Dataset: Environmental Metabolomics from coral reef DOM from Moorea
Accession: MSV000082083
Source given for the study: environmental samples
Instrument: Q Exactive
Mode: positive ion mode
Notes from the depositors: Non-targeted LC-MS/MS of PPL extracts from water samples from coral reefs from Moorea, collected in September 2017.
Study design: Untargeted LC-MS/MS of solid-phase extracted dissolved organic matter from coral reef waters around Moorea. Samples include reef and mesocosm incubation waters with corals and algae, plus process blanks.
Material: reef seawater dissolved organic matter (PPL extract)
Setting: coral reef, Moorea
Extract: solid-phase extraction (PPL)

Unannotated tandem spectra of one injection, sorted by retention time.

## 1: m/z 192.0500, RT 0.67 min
strong (>30%): 119.9938 192.0514
medium (5-30%): 88.0217
weak (<5%): 119.0494 160.0971

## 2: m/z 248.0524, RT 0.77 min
strong (>30%): 127.0325
medium (5-30%): 248.0526
weak (<5%): 138.0549 139.0320 224.9288

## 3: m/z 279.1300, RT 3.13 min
strong (>30%): 147.0918

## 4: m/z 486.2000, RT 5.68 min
strong (>30%): 86.0965 89.0597 99.0440 109.0648 115.0754 117.0547 215.1071 257.1168 271.0973 285.1122 313.1067 317.1027 327.1226 327.1589 331.1184 341.1022 345.1339 359.1129 359.1493 373.1264 373.1728 377.1205 391.1366 401.1149 401.1687 405.1559 419.1276 419.1753 423.1677 433.1375 433.1884 437.1414 447.3476 451.1509 451.2029 469.1696

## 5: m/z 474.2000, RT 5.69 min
strong (>30%): 86.0966 87.0443 117.0548 131.0704 153.0549 189.0917 217.0864 229.1220 245.1180 259.0967 273.1121 277.1066 287.0913 287.1279 301.1071 315.0865 315.1230 319.1174 333.1331 343.1214 343.1498 347.1129 361.1278 365.1226 375.1032 379.1392 389.1181 393.1580 397.1498 407.1301 411.1672 421.1405 421.1875 425.1408 439.1560 447.3470

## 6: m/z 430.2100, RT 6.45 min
strong (>30%): 189.0912 215.1072 229.1225 233.1175 243.1027 257.1174 261.1128 271.1332 275.1277 285.1125 289.1068 289.1431 299.1276 303.1227 317.1386 321.1337 331.1177 335.1124 335.1493 345.1337 349.1284 349.1656 353.1597 363.1446 367.1781 377.1603 381.1167 381.1573 395.1734
medium (5-30%): 153.0547 201.0913 229.0871 247.0971 271.0985 303.0866 317.1013

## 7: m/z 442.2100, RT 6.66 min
strong (>30%): 115.0756 117.0548 215.1068 227.1073 241.1225 245.1175 255.1020 259.1331 269.1174 273.1122 283.1328 287.1279 297.1125 301.1072 301.1435 311.1280 315.1223 315.1592 319.1486 329.1385 333.1335 343.1174 347.1117 347.1493 351.1439 357.1331 361.1656 365.1620 375.1444 379.1790 389.1558 393.1567 407.1712 425.1859
medium (5-30%): 259.0966 319.1182

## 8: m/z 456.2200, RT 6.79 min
strong (>30%): 117.0548 215.1073 229.1226 241.1229 269.1174 273.1121 283.1330 287.1280 301.1073 301.1436 311.1275 315.1225 315.1593 329.1022 329.1389 333.1338 343.1544 347.1120 347.1495 361.1277 361.1656 371.1490 375.1438 375.1826 379.1354 379.1804 389.1143 389.1632 393.1504 403.1767 407.1238 407.1801 421.1442 421.1922 424.1500 447.3475

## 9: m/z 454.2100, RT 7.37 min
strong (>30%): 81.0702 89.0598 95.0858 147.0806 161.0960 173.0966 213.0917 229.1222 239.1079 253.1236 257.1185 271.1343 281.1190 285.1141 299.1296 313.1455 317.1407 327.1248 327.1608 331.1560 341.1402 341.1780 345.1362 359.1512 359.1885 373.1672 377.1625 387.1394 387.1893 391.1762 405.1530 419.1624 419.2217 422.1782 437.1780 447.3476

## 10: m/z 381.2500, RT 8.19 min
strong (>30%): 271.1331 331.1544 381.2509
medium (5-30%): 79.0545 81.0701 93.0701 95.0856 105.0700 107.0492 107.0855 109.0649 119.0856 121.0649 121.1013 123.0804 133.1014 145.1014 157.1011 159.1169 171.1169 173.0961 175.1118 177.1276 183.1164 199.1115 201.0914 201.1279 215.1075 225.1280 229.1225 243.1380 257.1174 275.1284 285.1489 289.1435 303.1593

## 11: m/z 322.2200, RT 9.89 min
strong (>30%): 171.1382
medium (5-30%): 117.0547

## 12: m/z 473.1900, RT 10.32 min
strong (>30%): 79.0544 81.0700 83.0858 91.0543 93.0699 95.0856 97.0649 101.0598 105.0698 107.0858 109.0653 109.1014 111.0442 115.0756 119.0856 121.1015 123.1168 125.0963 131.0859 133.1013 137.0961 145.1016 147.1173 157.1014 159.1175 161.0965 171.1169 183.1173 187.1122 205.1229 233.1168 265.1432 437.2135 437.2664 447.3503 458.1248

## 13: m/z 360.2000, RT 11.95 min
strong (>30%): 278.1213 360.1999
medium (5-30%): 91.0545 268.2996
weak (<5%): 342.3156

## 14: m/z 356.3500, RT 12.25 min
strong (>30%): 86.0967
medium (5-30%): 132.1022
weak (<5%): 100.1123
